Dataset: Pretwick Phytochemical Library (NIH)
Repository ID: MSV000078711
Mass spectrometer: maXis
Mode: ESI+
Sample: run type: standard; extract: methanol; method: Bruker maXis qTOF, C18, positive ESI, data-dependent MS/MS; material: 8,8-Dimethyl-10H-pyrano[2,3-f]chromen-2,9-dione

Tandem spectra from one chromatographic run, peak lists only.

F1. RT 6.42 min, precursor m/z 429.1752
120.988: 57, 125.096: 47, 135.004: 37, 154.930: 58, 205.899: 17, 240.879: 7, 243.742: 7, 250.957: 31, 265.067: 54, 283.788: 54, 299.686: 46, 305.130: 40, 309.278: 47, 311.294: 100, 311.299: 97, 312.306: 68, 322.804: 24, 335.900: 61, 347.218: 83, 351.127: 57, 371.164: 54, 372.173: 42, 387.212: 35, 401.192: 50, 415.222: 63, 425.246: 43, 426.392: 29, 427.325: 42

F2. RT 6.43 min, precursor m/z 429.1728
107.985: 34, 110.095: 30, 115.959: 37, 117.936: 15, 121.104: 14, 147.072: 19, 166.157: 34, 236.133: 42, 242.761: 25, 261.140: 46, 277.778: 19, 303.193: 28, 304.182: 30, 311.294: 100, 312.295: 57, 316.845: 31, 321.207: 22, 324.311: 30, 339.165: 24, 358.685: 20, 371.152: 22, 402.660: 25, 411.361: 24

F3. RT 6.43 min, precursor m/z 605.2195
234.936: 65, 244.964: 48, 255.839: 48, 273.848: 55, 287.893: 71, 303.221: 63, 314.840: 58, 334.151: 63, 345.229: 53, 350.802: 50, 351.157: 69, 351.294: 50, 427.481: 60, 432.024: 66, 465.216: 53, 473.048: 68, 494.936: 61, 500.103: 63, 520.096: 63, 522.969: 61, 535.266: 98, 548.162: 77, 553.829: 100, 596.198: 66, 602.869: 52, 603.392: 58, 603.451: 60, 603.549: 55

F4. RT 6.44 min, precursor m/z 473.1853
156.036: 64, 180.939: 59, 183.101: 66, 196.030: 73, 241.055: 77, 263.187: 70, 269.123: 57, 305.154: 30, 324.996: 98, 327.213: 100, 329.666: 32, 346.128: 16, 367.178: 45, 371.156: 61, 393.191: 29, 403.235: 66, 404.171: 50, 427.288: 38, 447.188: 59, 451.140: 50, 457.116: 71, 471.223: 50

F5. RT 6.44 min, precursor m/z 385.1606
111.074: 31, 122.096: 57, 123.116: 82, 179.041: 100, 179.123: 80, 219.983: 10, 282.304: 27, 341.221: 65, 344.128: 76, 383.215: 59

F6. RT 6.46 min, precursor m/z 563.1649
99.042: 4, 120.977: 3, 121.091: 3, 158.966: 3, 175.957: 3, 181.044: 3, 191.047: 3, 222.194: 2, 226.958: 3, 227.122: 3, 232.283: 3, 239.975: 3, 244.802: 2, 252.295: 3, 281.216: 3, 282.308: 3, 293.171: 100, 294.174: 16, 296.181: 3, 319.174: 3, 371.152: 11, 401.942: 3, 403.220: 3, 444.167: 3, 463.706: 4, 544.250: 3, 558.095: 3, 561.394: 73

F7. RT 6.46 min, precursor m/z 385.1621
173.136: 84, 174.918: 71, 175.153: 73, 186.896: 46, 198.202: 75, 199.158: 64, 226.900: 73, 262.768: 91, 293.192: 100, 362.321: 73, 383.274: 64

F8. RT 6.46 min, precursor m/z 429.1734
98.982: 80, 115.096: 68, 142.114: 56, 144.932: 94, 148.109: 78, 157.120: 100, 177.089: 86, 200.109: 78, 207.166: 72, 218.848: 88, 244.939: 90, 251.064: 10, 293.168: 64, 306.108: 72, 311.291: 82, 312.300: 78, 319.209: 56, 323.229: 62, 324.322: 80, 325.326: 68, 342.237: 72, 345.792: 42, 350.124: 78, 351.134: 50, 367.305: 64, 409.196: 62

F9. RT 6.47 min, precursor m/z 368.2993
107.081: 65, 134.999: 58, 136.091: 89, 137.982: 70, 141.962: 91, 156.171: 72, 171.013: 63, 173.028: 61, 176.039: 75, 208.147: 77, 215.981: 95, 227.260: 74, 254.288: 23, 255.285: 100, 256.302: 56, 276.135: 23, 286.157: 74, 293.182: 49, 309.005: 60, 324.311: 49, 325.339: 56

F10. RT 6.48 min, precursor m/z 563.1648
129.989: 8, 163.101: 13, 181.048: 13, 232.915: 9, 243.127: 10, 260.155: 9, 293.169: 72, 294.169: 33, 295.165: 9, 295.187: 12, 297.142: 10, 297.245: 8, 312.911: 9, 331.284: 11, 339.155: 8, 356.194: 8, 371.150: 15, 371.179: 9, 419.829: 12, 435.947: 10, 445.259: 8, 451.852: 9, 465.268: 14, 506.180: 9, 559.841: 11, 560.303: 9, 561.392: 100, 561.505: 10

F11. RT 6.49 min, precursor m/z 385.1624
133.977: 66, 248.088: 13, 274.927: 100, 324.315: 97, 367.088: 66, 383.161: 74

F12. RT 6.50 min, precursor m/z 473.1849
131.973: 74, 165.107: 56, 178.110: 64, 179.070: 52, 226.942: 75, 239.125: 75, 301.860: 51, 303.003: 49, 303.162: 74, 306.944: 49, 337.244: 84, 338.257: 51, 338.312: 75, 340.295: 92, 340.810: 100, 346.132: 66, 355.140: 51, 356.875: 70, 366.847: 56, 369.057: 49, 369.142: 61, 370.148: 62, 396.910: 80, 403.204: 56, 409.752: 70, 458.317: 66, 463.547: 64, 467.804: 57

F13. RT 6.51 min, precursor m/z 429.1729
100.122: 51, 112.121: 33, 133.082: 82, 157.082: 54, 193.121: 53, 200.794: 47, 220.947: 12, 226.945: 22, 235.938: 33, 248.168: 41, 297.969: 21, 311.297: 100, 311.726: 37, 324.340: 49, 343.232: 33, 371.160: 59, 392.308: 44, 412.343: 73, 423.716: 55

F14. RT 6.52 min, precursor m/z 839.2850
158.954: 83, 165.095: 96, 207.049: 71, 226.951: 63, 252.868: 71, 264.924: 65, 312.116: 83, 347.062: 71, 349.175: 54, 357.149: 54, 371.144: 60, 437.040: 71, 441.286: 81, 456.058: 69, 492.261: 87, 497.090: 92, 520.138: 62, 534.755: 56, 567.173: 60, 575.389: 100, 595.168: 58, 630.037: 73, 639.126: 67, 642.810: 79, 679.915: 67, 699.868: 56, 720.730: 88, 837.587: 60

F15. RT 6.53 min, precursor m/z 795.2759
128.950: 68, 175.954: 72, 176.068: 77, 243.947: 57, 262.974: 64, 300.876: 100, 333.704: 38, 362.859: 72, 391.890: 87, 419.229: 60, 433.295: 62, 439.152: 45, 439.899: 59, 440.930: 51, 464.898: 55, 541.820: 59, 542.756: 66, 595.187: 77, 608.463: 74, 614.625: 40, 641.367: 40, 649.386: 47, 684.791: 91, 737.053: 72, 759.187: 59, 776.721: 45, 782.628: 53, 793.495: 45

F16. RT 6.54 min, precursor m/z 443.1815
135.993: 55, 150.124: 30, 165.086: 100, 181.121: 43, 183.090: 46, 186.075: 5, 251.259: 42, 260.132: 36, 271.154: 13, 276.185: 23, 283.252: 27, 311.279: 34, 311.318: 39, 324.874: 58, 339.213: 12, 357.247: 28, 363.238: 40, 365.320: 22, 372.172: 39, 385.174: 22, 393.203: 35, 401.164: 19

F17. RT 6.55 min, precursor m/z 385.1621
97.067: 63, 109.071: 100, 114.054: 93, 128.991: 77, 135.055: 93, 137.913: 73, 153.050: 80, 165.128: 73, 180.105: 57, 181.049: 70, 191.846: 37, 192.212: 32, 212.010: 63, 223.115: 32, 238.873: 40, 247.798: 68, 281.794: 68, 283.926: 28, 293.909: 80, 304.054: 83, 306.248: 63, 325.323: 33, 341.248: 40, 341.715: 82, 342.882: 92, 378.807: 43

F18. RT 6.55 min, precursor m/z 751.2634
129.989: 20, 265.962: 20, 267.874: 20, 321.069: 21, 346.229: 26, 371.168: 21, 415.076: 24, 418.127: 21, 432.377: 24, 433.246: 23, 467.818: 20, 476.701: 19, 487.341: 35, 519.267: 21, 581.210: 26, 584.362: 23, 607.586: 29, 653.340: 39, 693.350: 22, 694.374: 19, 695.316: 21, 697.082: 20, 697.360: 21, 709.377: 100, 710.373: 53, 710.859: 19, 711.385: 45, 712.412: 19

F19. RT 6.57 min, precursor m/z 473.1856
105.068: 100, 117.053: 23, 124.980: 50, 137.061: 50, 146.070: 60, 151.070: 40, 161.058: 62, 173.136: 50, 180.060: 31, 201.161: 56, 205.894: 37, 216.919: 31, 267.125: 55, 330.097: 49, 331.933: 29, 332.198: 38, 333.200: 40, 362.871: 57, 372.250: 35, 374.211: 37, 376.088: 34, 410.862: 23, 413.735: 16, 427.198: 48, 443.325: 27, 445.314: 50, 470.395: 27, 471.285: 52

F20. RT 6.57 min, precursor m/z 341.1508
100.944: 86, 103.059: 100, 218.119: 70, 272.136: 80, 325.173: 95

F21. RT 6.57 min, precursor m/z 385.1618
98.915: 82, 105.952: 61, 109.066: 86, 120.964: 89, 125.065: 82, 170.975: 39, 181.048: 91, 239.002: 89, 258.178: 65, 261.142: 63, 283.062: 100, 300.252: 23, 300.328: 46, 309.212: 82, 310.340: 14, 359.954: 60, 368.367: 51, 381.158: 47, 381.835: 39

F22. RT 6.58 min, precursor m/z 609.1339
161.072: 44, 170.088: 37, 180.023: 32, 255.232: 50, 265.966: 44, 279.231: 55, 283.216: 55, 296.165: 34, 311.256: 61, 321.237: 43, 325.169: 41, 329.212: 44, 339.159: 43, 379.268: 45, 414.878: 37, 462.285: 39, 465.324: 43, 487.096: 67, 501.147: 33, 575.701: 50, 584.290: 56, 605.423: 100, 606.434: 44, 606.718: 61, 606.939: 60, 606.973: 73, 607.351: 41, 607.439: 38

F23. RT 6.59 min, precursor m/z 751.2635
187.940: 21, 281.153: 25, 302.983: 19, 309.156: 25, 331.136: 21, 354.905: 19, 357.948: 19, 375.190: 18, 402.186: 21, 407.328: 19, 413.161: 19, 413.258: 21, 429.217: 23, 447.151: 20, 503.198: 19, 613.049: 19, 632.464: 23, 669.350: 24, 678.309: 24, 693.344: 25, 694.247: 22, 694.341: 19, 695.356: 42, 696.336: 23, 709.376: 100, 710.381: 35, 712.388: 37, 748.403: 20

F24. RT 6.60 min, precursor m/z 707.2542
135.009: 49, 222.145: 43, 258.911: 43, 276.030: 55, 288.932: 44, 309.191: 43, 329.248: 47, 350.270: 45, 352.890: 71, 375.229: 48, 377.178: 44, 378.184: 58, 405.013: 45, 406.188: 53, 437.903: 66, 458.076: 52, 492.801: 44, 525.272: 49, 581.518: 48, 588.841: 57, 595.281: 51, 601.108: 51, 619.457: 100, 622.999: 44, 628.945: 49, 629.998: 47, 692.576: 47, 705.490: 43

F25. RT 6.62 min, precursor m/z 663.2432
107.963: 74, 127.032: 84, 131.086: 67, 139.049: 66, 151.972: 92, 158.957: 72, 171.015: 64, 204.107: 69, 247.204: 70, 275.119: 66, 282.279: 69, 287.115: 67, 290.205: 66, 325.126: 72, 343.362: 74, 377.163: 67, 409.822: 87, 440.113: 74, 440.665: 69, 481.261: 75, 482.285: 75, 483.028: 89, 483.260: 98, 539.392: 67, 563.319: 100, 602.480: 79, 626.178: 69, 652.344: 77

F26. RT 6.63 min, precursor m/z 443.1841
173.068: 49, 177.060: 60, 181.943: 85, 187.066: 71, 206.051: 38, 258.110: 73, 273.135: 47, 283.273: 100, 309.195: 53, 318.887: 62, 326.013: 53, 369.246: 64, 376.242: 64, 419.166: 42, 441.296: 80

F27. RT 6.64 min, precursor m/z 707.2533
142.934: 67, 212.863: 45, 241.040: 60, 243.935: 73, 262.143: 87, 265.995: 53, 287.145: 80, 322.154: 85, 328.346: 50, 339.174: 68, 351.217: 77, 363.300: 52, 371.151: 68, 376.274: 78, 385.179: 60, 417.155: 50, 426.257: 52, 434.279: 53, 441.304: 58, 443.732: 100, 512.280: 62, 529.257: 67, 533.051: 62, 537.393: 78, 625.426: 45, 640.427: 63, 643.175: 40, 661.449: 43

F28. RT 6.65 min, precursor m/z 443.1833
97.902: 60, 117.071: 87, 118.949: 91, 121.064: 100, 154.136: 77, 177.100: 74, 287.998: 89, 324.333: 51, 339.184: 43, 355.264: 96, 364.066: 53, 369.150: 55, 387.408: 57, 415.915: 64, 438.448: 94, 441.324: 70

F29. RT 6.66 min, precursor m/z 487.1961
135.083: 80, 149.058: 100, 155.887: 70, 198.123: 35, 199.001: 93, 207.055: 65, 209.085: 70, 209.116: 67, 237.144: 83, 251.121: 91, 376.157: 11, 401.168: 61, 421.348: 63, 422.161: 80, 437.194: 24, 445.091: 11, 446.208: 70, 449.122: 74, 485.278: 85

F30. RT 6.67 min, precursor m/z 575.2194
107.969: 62, 135.025: 53, 184.886: 60, 219.987: 65, 227.833: 56, 235.156: 51, 275.009: 50, 279.124: 60, 291.107: 53, 308.191: 51, 343.221: 56, 393.211: 100, 395.187: 54, 408.392: 63, 413.196: 67, 429.294: 64, 432.194: 55, 470.784: 53, 511.167: 55, 514.854: 55, 521.042: 53, 521.628: 73, 523.616: 60, 529.004: 55, 536.294: 54, 545.966: 55, 559.380: 51, 573.157: 53

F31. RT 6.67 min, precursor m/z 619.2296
171.125: 80, 174.090: 75, 213.011: 64, 243.099: 60, 259.154: 69, 313.183: 78, 330.943: 58, 335.346: 62, 345.230: 76, 385.174: 80, 393.197: 85, 395.195: 82, 396.819: 55, 409.148: 58, 409.406: 62, 437.244: 78, 444.738: 75, 457.265: 71, 479.216: 71, 537.295: 58, 538.375: 56, 558.523: 71, 576.230: 71, 582.679: 78, 600.429: 100, 615.292: 84, 616.344: 55, 617.432: 67

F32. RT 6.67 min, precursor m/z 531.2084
105.000: 95, 107.088: 100, 123.019: 93, 143.017: 73, 151.971: 60, 175.952: 51, 180.081: 49, 184.902: 56, 224.091: 75, 270.925: 64, 290.883: 78, 294.943: 51, 298.984: 76, 301.073: 64, 321.946: 67, 349.181: 69, 353.226: 64, 365.199: 56, 366.207: 60, 372.227: 56, 422.881: 55, 460.912: 82, 464.753: 69, 469.312: 56, 488.295: 58, 494.901: 89, 527.380: 55, 528.062: 51

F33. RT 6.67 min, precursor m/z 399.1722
152.018: 85, 283.269: 79, 287.121: 90, 296.299: 88, 331.748: 10, 343.110: 44, 386.167: 42, 396.462: 88, 397.279: 100

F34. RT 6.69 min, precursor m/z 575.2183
133.089: 64, 189.113: 59, 189.186: 100, 196.098: 58, 197.984: 52, 211.078: 53, 212.248: 73, 225.079: 76, 234.156: 50, 245.130: 65, 251.102: 64, 294.182: 73, 297.235: 79, 309.208: 52, 310.214: 48, 351.209: 58, 358.822: 59, 393.188: 56, 402.222: 77, 425.247: 73, 442.006: 56, 443.346: 53, 445.335: 56, 505.267: 64, 507.879: 59, 519.290: 64, 527.939: 74, 569.120: 64

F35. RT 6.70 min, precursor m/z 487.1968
107.965: 57, 135.043: 51, 138.821: 61, 191.992: 71, 195.093: 67, 205.883: 47, 211.078: 69, 224.885: 74, 233.964: 84, 246.044: 65, 276.146: 84, 306.168: 47, 315.201: 86, 336.299: 49, 366.356: 45, 366.409: 45, 378.187: 61, 391.072: 92, 397.875: 67, 399.982: 74, 401.158: 100, 404.276: 86, 416.082: 74, 419.165: 86, 428.413: 76, 443.359: 61, 485.134: 69, 485.327: 49

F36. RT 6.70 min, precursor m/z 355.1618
145.102: 94, 184.040: 100, 213.125: 71

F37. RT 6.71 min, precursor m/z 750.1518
150.017: 12, 173.131: 11, 251.165: 9, 327.942: 14, 331.831: 11, 360.169: 10, 402.825: 13, 419.304: 10, 458.945: 10, 489.250: 9, 508.188: 9, 536.281: 10, 582.127: 11, 613.113: 11, 655.325: 10, 664.544: 11, 685.428: 10, 693.337: 16, 694.353: 17, 694.420: 12, 695.322: 15, 695.368: 11, 709.375: 100, 710.379: 59, 710.493: 11, 711.385: 30, 712.364: 10, 712.526: 10

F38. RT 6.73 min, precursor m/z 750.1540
141.072: 15, 189.839: 19, 258.146: 15, 269.087: 15, 269.862: 16, 282.877: 20, 353.923: 15, 361.171: 15, 365.138: 16, 390.163: 16, 413.990: 15, 439.841: 16, 453.351: 15, 463.223: 21, 470.961: 15, 487.196: 16, 489.206: 20, 507.345: 17, 664.462: 18, 693.350: 52, 695.369: 24, 699.253: 18, 709.379: 100, 710.382: 66, 711.385: 40, 712.383: 31, 713.366: 15, 713.425: 16

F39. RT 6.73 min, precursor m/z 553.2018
111.062: 95, 115.964: 66, 161.111: 55, 163.002: 48, 210.240: 57, 245.049: 96, 262.868: 36, 264.912: 77, 285.094: 70, 288.177: 71, 291.148: 61, 308.149: 55, 313.134: 30, 313.179: 80, 313.239: 41, 313.317: 14, 314.170: 27, 314.198: 48, 315.197: 48, 331.219: 66, 369.215: 50, 372.915: 30, 373.295: 71, 468.304: 41, 507.264: 41, 515.311: 46, 551.371: 100

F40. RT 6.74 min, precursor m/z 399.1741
149.129: 61, 163.144: 47, 205.186: 100, 224.941: 9, 237.092: 70, 239.245: 75, 240.802: 75, 242.932: 47, 243.108: 63, 251.269: 60, 283.270: 67, 305.092: 51, 311.292: 75, 314.342: 68, 357.142: 63, 368.397: 77

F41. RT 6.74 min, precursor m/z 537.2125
124.938: 62, 147.084: 38, 172.095: 17, 173.073: 68, 190.022: 62, 203.107: 47, 236.149: 58, 261.109: 77, 290.059: 60, 299.297: 83, 313.133: 50, 322.061: 50, 331.259: 100, 374.322: 80, 378.218: 57, 385.166: 63, 429.179: 47, 435.211: 58, 484.682: 20, 492.566: 12, 493.003: 18, 493.445: 23, 493.702: 17, 494.011: 62, 505.320: 67, 515.328: 45, 535.340: 48

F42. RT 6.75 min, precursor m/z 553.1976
128.954: 23, 146.983: 42, 175.037: 54, 209.105: 40, 216.145: 48, 236.935: 54, 264.193: 41, 290.133: 37, 305.186: 38, 313.181: 100, 314.166: 40, 326.825: 39, 357.153: 52, 376.806: 42, 377.162: 30, 383.984: 25, 385.176: 42, 439.161: 32, 470.321: 38, 487.358: 38, 491.290: 33, 510.069: 24, 533.247: 40, 551.116: 30, 551.307: 58, 551.353: 46, 551.394: 36, 551.630: 30

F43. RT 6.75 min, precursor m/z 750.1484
134.097: 30, 156.953: 22, 158.965: 26, 175.032: 30, 176.121: 25, 219.093: 26, 255.938: 29, 276.120: 26, 309.989: 25, 322.776: 23, 339.943: 29, 360.943: 24, 388.247: 81, 389.242: 57, 447.146: 23, 485.730: 22, 503.217: 23, 521.232: 23, 522.301: 22, 530.227: 23, 635.268: 22, 684.755: 25, 694.241: 26, 695.372: 37, 709.375: 100, 710.378: 85, 711.382: 99, 712.386: 60

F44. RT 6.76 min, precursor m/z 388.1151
97.098: 30, 105.093: 36, 111.046: 80, 119.021: 34, 120.055: 29, 120.077: 32, 121.100: 55, 125.057: 31, 129.067: 30, 131.089: 30, 134.096: 50, 135.103: 41, 146.099: 39, 148.111: 73, 149.022: 30, 149.094: 77, 150.100: 36, 158.102: 54, 161.075: 37, 167.098: 29, 176.105: 80, 194.116: 100, 212.121: 31, 216.101: 68, 276.121: 39, 277.115: 28, 328.219: 55, 385.299: 30

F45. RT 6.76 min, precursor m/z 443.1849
95.081: 54, 113.918: 54, 165.123: 59, 255.006: 51, 261.119: 78, 297.053: 74, 310.291: 32, 312.778: 44, 324.333: 51, 327.210: 38, 335.055: 100, 351.060: 47, 357.135: 50, 372.173: 57, 374.688: 76, 377.212: 53, 379.213: 40, 382.768: 34, 385.170: 34, 389.345: 15, 402.876: 57, 422.223: 41, 441.312: 37, 441.362: 51, 441.408: 28

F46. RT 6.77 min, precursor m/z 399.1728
207.253: 100, 217.108: 55, 256.900: 53, 283.262: 79, 287.131: 79, 292.256: 85, 303.110: 74, 309.845: 86, 338.935: 78, 343.693: 34, 344.140: 48, 347.018: 14, 351.801: 9, 395.654: 26, 399.178: 95

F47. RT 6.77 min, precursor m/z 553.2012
107.967: 68, 123.862: 84, 128.947: 62, 135.078: 100, 184.894: 64, 185.026: 70, 187.057: 82, 192.127: 66, 216.139: 68, 227.101: 73, 247.851: 82, 255.935: 66, 264.199: 66, 285.000: 79, 311.217: 55, 313.175: 89, 314.191: 55, 358.151: 84, 382.223: 57, 385.169: 86, 386.190: 59, 428.866: 84, 443.371: 73, 523.129: 57, 550.612: 62, 551.332: 75, 551.421: 52, 551.630: 59

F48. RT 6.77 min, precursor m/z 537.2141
157.984: 60, 166.795: 31, 171.102: 42, 172.090: 42, 173.084: 100, 185.091: 26, 187.062: 38, 203.096: 42, 216.098: 36, 255.231: 40, 258.108: 23, 293.159: 42, 293.230: 23, 295.905: 28, 297.252: 47, 307.217: 28, 309.152: 39, 350.877: 40, 362.844: 40, 371.149: 35, 386.163: 42, 399.981: 53, 451.230: 24, 471.198: 27, 534.296: 28, 534.404: 49, 535.318: 59, 535.373: 46

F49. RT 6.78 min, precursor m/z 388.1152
96.095: 23, 105.069: 22, 107.071: 17, 120.055: 23, 121.054: 16, 121.098: 19, 131.085: 19, 134.097: 54, 139.105: 23, 140.961: 17, 143.088: 16, 148.108: 41, 149.095: 26, 150.970: 19, 160.085: 22, 166.132: 20, 176.104: 56, 177.113: 19, 184.891: 20, 194.121: 44, 195.135: 22, 203.988: 28, 212.127: 24, 276.120: 100, 296.330: 21, 297.335: 19, 328.227: 28, 341.130: 18

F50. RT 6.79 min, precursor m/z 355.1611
99.063: 100, 181.905: 78, 201.169: 73

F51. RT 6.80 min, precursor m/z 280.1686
96.083: 32, 106.063: 31, 107.075: 25, 112.111: 38, 119.080: 26, 126.093: 22, 149.021: 66, 150.089: 100, 151.089: 35, 151.156: 20, 153.073: 32, 168.098: 26, 223.083: 23, 238.055: 29, 252.128: 31, 256.053: 28, 260.104: 35
